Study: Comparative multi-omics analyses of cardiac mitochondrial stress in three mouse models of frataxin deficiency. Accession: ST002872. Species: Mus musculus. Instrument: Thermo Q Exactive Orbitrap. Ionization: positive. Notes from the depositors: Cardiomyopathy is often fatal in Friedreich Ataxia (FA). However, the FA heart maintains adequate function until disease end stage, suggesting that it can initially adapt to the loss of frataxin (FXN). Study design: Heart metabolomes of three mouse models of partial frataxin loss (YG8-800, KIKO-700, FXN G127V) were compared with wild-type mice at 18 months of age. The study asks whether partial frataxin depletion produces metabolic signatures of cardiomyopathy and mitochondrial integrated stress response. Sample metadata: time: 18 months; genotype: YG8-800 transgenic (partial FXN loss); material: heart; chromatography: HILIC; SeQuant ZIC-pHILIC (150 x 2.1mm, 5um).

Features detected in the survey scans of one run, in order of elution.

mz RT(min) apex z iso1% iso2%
576.099 10.65 3.8e4 - - -
310.113 10.67 1.5e5 - - -
186.123 10.67 1.4e5 - - -
119.089 10.67 1.3e5 - - -
172.169 10.67 6.6e4 - - -
222.997 10.67 6.5e4 - - -
316.054 10.67 5.4e4 - - -
420.014 10.67 5.2e4 - - -
227.060 10.67 5.1e4 - - -
441.069 10.67 5.1e4 - - -
316.115 10.67 4.1e4 - - -
218.042 10.67 4.0e4 - - -
328.150 10.67 3.9e4 - - -
120.056 10.67 3.9e4 - - -
231.134 10.67 3.6e4 - - -
491.208 10.67 3.2e4 - - -
190.050 10.67 3.1e4 - - -
460.087 10.69 4.9e5 1 20 15
132.081 10.69 2.0e5 - - -
183.086 10.69 1.4e5 - - -
331.111 10.69 1.4e5 - - -
116.082 10.69 1.0e5 - - -
203.113 10.69 8.0e4 - - -
191.040 10.69 7.3e4 - - -
108.055 10.69 6.8e4 - - -
248.170 10.69 6.1e4 - - -
403.131 10.69 6.1e4 - - -
327.067 10.69 5.6e4 - - -
241.227 10.69 4.8e4 - - -
332.095 10.69 4.4e4 - - -
97.076 10.69 4.2e4 - - -
167.081 10.69 4.2e4 - - -
189.030 10.69 4.1e4 - - -
314.112 10.69 3.6e4 - - -
315.238 10.71 4.4e5 1 20 -
367.120 10.71 3.9e5 1 17 -
201.016 10.71 3.7e5 - - -
112.087 10.71 3.5e5 - - -
132.071 10.71 2.1e5 - - -
169.986 10.71 1.5e5 - - -
106.086 10.71 1.3e5 - - -
482.069 10.71 8.9e4 - - -
167.092 10.71 8.8e4 - - -
596.076 10.71 7.7e4 - - -
345.138 10.71 7.7e4 - - -
132.083 10.71 7.6e4 - - -
91.058 10.71 4.6e4 - - -
132.085 10.71 4.6e4 - - -
508.104 10.71 3.4e4 - - -
191.164 10.71 3.0e4 - - -
198.168 10.71 3.0e4 - - -
155.042 10.73 2.1e5 - - -
234.077 10.73 1.9e5 - - -
132.072 10.73 1.9e5 - - -
154.134 10.73 1.8e5 - - -
333.176 10.73 1.1e5 - - -
362.165 10.73 8.3e4 - - -
177.024 10.73 7.7e4 - - -
329.193 10.73 7.5e4 - - -
190.025 10.73 7.1e4 - - -
387.198 10.73 7.0e4 - - -
258.075 10.73 7.0e4 - - -
125.107 10.73 6.9e4 - - -
115.050 10.73 6.4e4 - - -
133.055 10.73 5.8e4 - - -
155.081 10.73 5.0e4 - - -
185.092 10.73 4.0e4 - - -
193.143 10.73 3.9e4 - - -
127.061 10.73 3.8e4 - - -
250.050 10.73 3.8e4 - - -
288.105 10.73 3.6e4 - - -
245.106 10.73 3.3e4 - - -
247.159 10.73 3.1e4 - - -
132.082 10.75 2.2e5 - - -
811.111 10.75 1.5e5 - - -
166.049 10.75 1.4e5 - - -
225.086 10.75 1.1e5 - - -
914.144 10.75 9.0e4 - - -
318.129 10.75 8.2e4 - - -
133.082 10.75 5.8e4 - - -
111.091 10.75 5.7e4 - - -
477.192 10.75 5.4e4 - - -
139.086 10.75 4.9e4 - - -
189.087 10.75 4.5e4 - - -
224.083 10.75 3.9e4 - - -
141.102 10.75 3.8e4 - - -
128.082 10.75 3.6e4 - - -
73.788 10.77 2.5e5 - - -
349.117 10.77 2.3e5 1 15 -
100.039 10.77 8.8e4 - - -
73.900 10.77 7.9e4 - - -
126.066 10.77 7.9e4 - - -
208.060 10.77 6.0e4 - - -
115.063 10.77 5.0e4 - - -
191.110 10.77 4.9e4 - - -
259.113 10.77 4.4e4 - - -
149.023 10.77 4.0e4 - - -
161.071 10.77 3.4e4 - - -
256.081 10.77 3.4e4 - - -
708.078 10.77 3.3e4 - - -
88.112 10.77 3.2e4 - - -
164.070 10.77 3.0e4 - - -
246.156 10.79 3.1e5 - - -
789.129 10.79 2.9e5 1 30 -
329.148 10.79 2.5e5 - - -
246.079 10.79 1.6e5 - - -
168.069 10.79 1.2e5 - - -
270.148 10.79 1.2e5 - - -
344.148 10.79 1.1e5 - - -
202.071 10.79 6.8e4 - - -
329.004 10.79 4.9e4 - - -
127.050 10.79 4.7e4 - - -
159.100 10.79 4.1e4 - - -
800.121 10.79 3.7e4 - - -
423.182 10.79 3.7e4 - - -
128.034 10.81 4.9e5 - - -
247.128 10.81 4.2e5 - - -
307.113 10.81 2.8e5 - - -
186.087 10.81 2.8e5 - - -
204.134 10.81 2.7e5 - - -
275.123 10.81 2.2e5 - - -
148.082 10.81 2.0e5 - - -
248.034 10.81 2.0e5 - - -
219.097 10.81 1.4e5 - - -
130.061 10.81 1.4e5 - - -
74.023 10.81 1.4e5 - - -
342.139 10.81 1.1e5 - - -
187.071 10.81 7.9e4 - - -
72.081 10.81 5.7e4 - - -
110.060 10.81 4.9e4 - - -
156.070 10.81 4.5e4 - - -
147.071 10.83 5.3e5 - - -
266.123 10.83 4.8e5 1 11 -
345.077 10.83 4.0e5 1 17 -
73.900 10.83 2.7e5 - - -
213.094 10.83 2.2e5 - - -
157.061 10.83 1.7e5 - - -
188.066 10.83 1.3e5 - - -
230.095 10.83 1.3e5 - - -
119.058 10.83 1.3e5 - - -
294.129 10.83 1.3e5 - - -
172.071 10.83 1.3e5 - - -
134.057 10.83 1.3e5 - - -
234.096 10.83 1.2e5 - - -
288.118 10.83 1.0e5 - - -
382.171 10.83 9.9e4 - - -
101.034 10.83 9.5e4 - - -
136.589 10.83 9.4e4 - - -
157.074 10.83 8.9e4 - - -
365.105 10.83 7.4e4 - - -
301.186 10.83 5.9e4 - - -
109.076 10.83 4.5e4 - - -
524.030 10.83 3.8e4 - - -
117.066 10.85 3.9e5 - - -
272.079 10.85 2.6e5 - - -
320.127 10.85 2.0e5 - - -
210.087 10.85 1.9e5 - - -
146.045 10.85 1.6e5 - - -
204.097 10.85 1.6e5 - - -
737.613 10.85 1.6e5 2 54 -
333.085 10.85 1.6e5 - - -
539.226 10.85 1.1e5 - - -
875.201 10.85 1.0e5 - - -
321.057 10.85 8.8e4 - - -
595.167 10.85 8.7e4 - - -
383.217 10.85 7.8e4 - - -
74.012 10.85 7.5e4 - - -
234.108 10.85 7.0e4 - - -
248.160 10.85 6.7e4 - - -
269.135 10.85 6.3e4 - - -
564.049 10.85 6.3e4 - - -
175.108 10.85 6.2e4 - - -
336.068 10.85 6.0e4 - - -
400.243 10.85 6.0e4 - - -
254.069 10.85 5.8e4 - - -
260.079 10.85 5.7e4 - - -
216.086 10.85 5.7e4 - - -
160.097 10.85 5.4e4 - - -
228.111 10.85 5.3e4 - - -
239.138 10.87 4.8e5 1 15 -
711.069 10.87 2.8e5 - - -
262.103 10.87 2.3e5 - - -
298.087 10.87 1.9e5 - - -
148.060 10.87 1.7e5 - - -
368.156 10.87 1.2e5 - - -
364.116 10.87 1.1e5 - - -
178.071 10.87 1.0e5 - - -
445.742 10.87 9.1e4 - - -
742.092 10.87 8.7e4 - - -
228.090 10.87 8.6e4 - - -
335.063 10.87 6.5e4 - - -
256.165 10.87 5.5e4 - - -
145.097 10.87 4.7e4 - - -
768.089 10.87 4.5e4 - - -
323.144 10.89 5.2e5 1 15 -
675.105 10.89 4.4e5 2 53 -
218.150 10.89 3.3e5 - - -
428.036 10.89 3.3e5 - - -
524.057 10.89 3.3e5 - - -
713.066 10.89 3.2e5 - - -
724.082 10.89 3.0e5 1 34 -
995.671 10.89 2.6e5 2 97 -
244.165 10.89 2.6e5 - - -
715.062 10.89 2.5e5 - - -
668.106 10.89 2.1e5 2 47 -
245.113 10.89 1.4e5 - - -
304.096 10.89 1.2e5 - - -
166.027 10.89 1.1e5 - - -
338.050 10.89 1.0e5 - - -
204.086 10.89 1.0e5 - - -
164.082 10.89 9.4e4 - - -
102.091 10.89 9.0e4 - - -
719.056 10.89 5.9e4 - - -
124.052 10.89 3.3e4 - - -
360.149 10.91 3.5e5 1 16 -
879.170 10.91 2.1e5 1 45 -
278.045 10.91 1.8e5 - - -
996.672 10.91 1.4e5 - - -
717.059 10.91 1.4e5 - - -
709.072 10.91 1.2e5 - - -
173.021 10.91 9.9e4 - - -
241.154 10.91 9.2e4 - - -
144.065 10.91 9.0e4 - - -
435.160 10.91 7.9e4 - - -
294.040 10.91 7.8e4 - - -
676.099 10.91 7.6e4 - - -
667.611 10.91 6.3e4 - - -
119.060 10.91 5.7e4 - - -
161.056 10.91 5.4e4 - - -
661.116 10.91 5.1e4 - - -
707.074 10.91 5.0e4 - - -
313.175 10.91 4.7e4 - - -
148.074 10.93 2.6e5 - - -
276.066 10.93 2.1e5 - - -
469.070 10.93 1.5e5 - - -
284.079 10.93 1.4e5 - - -
431.118 10.93 1.4e5 - - -
302.134 10.93 1.3e5 - - -
76.076 10.93 1.2e5 - - -
176.091 10.93 1.1e5 - - -
70.065 10.93 1.1e5 - - -
320.091 10.93 9.9e4 - - -
346.160 10.93 8.2e4 - - -
340.047 10.93 8.1e4 - - -
783.136 10.93 5.3e4 - - -
228.123 10.93 4.8e4 - - -
88.039 10.95 3.2e5 - - -
338.155 10.95 3.1e5 - - -
212.105 10.95 2.6e5 - - -
238.045 10.95 2.5e5 - - -
252.107 10.95 2.1e5 - - -
270.108 10.95 1.9e5 - - -
359.192 10.95 1.3e5 - - -
343.164 10.95 1.3e5 - - -
132.065 10.95 8.9e4 - - -
220.063 10.95 8.2e4 - - -
257.149 10.95 6.3e4 - - -
316.150 10.95 6.0e4 - - -
180.086 10.95 5.3e4 - - -
142.061 10.95 4.2e4 - - -
250.093 10.97 4.6e5 1 9 -
70.065 10.97 2.4e5 - - -
298.096 10.97 2.0e5 - - -
133.097 10.97 2.0e5 - - -
215.094 10.97 1.7e5 - - -
164.092 10.97 1.7e5 - - -
427.150 10.97 1.7e5 - - -
195.088 10.97 1.1e5 - - -
158.081 10.97 8.8e4 - - -
194.058 10.97 6.2e4 - - -
420.162 10.97 5.9e4 - - -
212.069 10.97 5.8e4 - - -
149.023 10.97 4.9e4 - - -
391.158 10.97 4.7e4 - - -
295.113 10.97 3.9e4 - - -
114.055 10.99 2.7e5 - - -
164.074 10.99 9.5e4 - - -
270.148 10.99 9.2e4 - - -
196.080 10.99 5.3e4 - - -
146.081 10.99 5.0e4 - - -
187.107 10.99 5.0e4 - - -
259.113 10.99 4.9e4 - - -
231.064 10.99 4.4e4 - - -
115.086 11.01 3.4e5 - - -
387.190 11.01 3.1e5 - - -
637.134 11.01 2.7e5 1 29 -
166.049 11.01 1.8e5 - - -
329.145 11.01 1.6e5 - - -
537.222 11.01 1.5e5 - - -
269.114 11.01 1.3e5 - - -
253.081 11.01 1.2e5 - - -
210.112 11.01 6.3e4 - - -
318.177 11.01 5.7e4 - - -
185.092 11.01 4.3e4 - - -
142.086 11.01 4.1e4 - - -
190.049 11.01 4.1e4 - - -
680.110 11.01 4.1e4 - - -
239.127 11.01 3.9e4 - - -
148.004 11.01 3.7e4 - - -
186.185 11.01 3.4e4 - - -
129.102 11.01 3.3e4 - - -
128.045 11.01 3.2e4 - - -
176.096 11.03 5.2e5 - - -
130.097 11.03 1.8e5 - - -
158.092 11.03 1.5e5 - - -
159.083 11.03 1.3e5 - - -
227.223 11.03 1.1e5 - - -
214.059 11.03 1.1e5 - - -
545.148 11.03 1.1e5 - - -
262.141 11.03 7.8e4 - - -
473.119 11.03 6.3e4 - - -
563.125 11.03 5.6e4 - - -
136.112 11.03 5.5e4 - - -
155.081 11.03 4.4e4 - - -
126.102 11.03 4.2e4 - - -
155.118 11.03 3.8e4 - - -
251.185 11.03 3.5e4 - - -
125.090 11.03 3.3e4 - - -
141.066 11.05 1.6e5 - - -
392.033 11.05 6.7e4 - - -
246.144 11.05 5.9e4 - - -
279.093 11.05 3.4e4 - - -
717.114 11.07 2.4e5 1 31 -
523.165 11.07 2.2e5 1 25 -
160.073 11.07 1.4e5 - - -
180.105 11.07 8.9e4 - - -
870.228 11.07 8.7e4 - - -
201.106 11.07 7.1e4 - - -
211.096 11.07 4.4e4 - - -
283.041 11.07 4.1e4 - - -
120.055 11.07 3.6e4 - - -
136.075 11.07 3.4e4 - - -
371.055 11.09 1.1e5 - - -
149.060 11.09 8.4e4 - - -
157.133 11.09 8.2e4 - - -
268.103 11.09 7.7e4 - - -
176.129 11.09 6.8e4 - - -
97.026 11.09 6.4e4 - - -
142.050 11.09 6.3e4 - - -
159.099 11.09 4.7e4 - - -
359.155 11.09 4.5e4 - - -
133.074 11.11 5.1e5 - - -
97.027 11.11 2.7e5 - - -
128.017 11.11 2.3e5 - - -
131.081 11.11 1.1e5 - - -
327.008 11.11 8.8e4 - - -
84.057 11.11 4.8e4 - - -
151.087 11.11 4.7e4 - - -
386.026 11.11 4.2e4 - - -
160.061 11.13 7.4e4 - - -
98.983 11.15 2.5e5 - - -
275.123 11.15 1.2e5 - - -
262.103 11.15 9.7e4 - - -
97.028 11.17 4.3e5 - - -
77.235 11.17 3.3e5 - - -
666.131 11.17 2.3e5 - - -
77.347 11.17 7.8e4 - - -
84.081 11.17 7.4e4 - - -
87.016 11.19 3.4e5 - - -
184.059 11.19 2.4e5 - - -
77.234 11.19 1.1e5 - - -
119.035 11.19 9.1e4 - - -
184.102 11.19 8.3e4 - - -
115.050 11.19 8.2e4 - - -
218.113 11.19 7.1e4 - - -
91.058 11.19 3.3e4 - - -
635.137 11.21 5.1e5 1 27 -
166.026 11.21 3.8e5 - - -
251.069 11.21 2.1e5 - - -
86.096 11.21 1.4e5 - - -
541.147 11.21 1.3e5 - - -
136.056 11.21 1.2e5 - - -
304.175 11.21 7.9e4 - - -
98.981 11.21 4.9e4 - - -
482.197 11.21 4.1e4 - - -
87.267 11.21 3.2e4 - - -
167.048 11.23 3.6e5 - - -
98.984 11.23 3.5e5 - - -
140.011 11.23 1.9e5 - - -
878.198 11.23 1.8e5 1 33 -
348.029 11.23 1.6e5 - - -
305.101 11.23 1.2e5 - - -
982.198 11.23 1.0e5 1 35 -
471.140 11.23 9.5e4 - - -
164.056 11.23 3.5e4 - - -
71.072 11.23 3.2e4 - - -
667.134 11.23 3.1e4 - - -
142.122 11.25 1.0e5 - - -
184.681 11.25 5.5e4 - - -
184.140 11.27 1.1e5 - - -
276.119 11.27 4.7e4 - - -
395.161 11.29 3.9e5 1 10 -
205.081 11.29 1.8e5 - - -
591.102 11.29 1.5e5 1 31 -
219.097 11.29 9.1e4 - - -
427.105 11.29 7.2e4 - - -
354.284 11.29 5.8e4 - - -
339.107 11.29 5.3e4 - - -
428.178 11.31 4.5e5 1 16 -
206.055 11.31 3.2e5 - - -
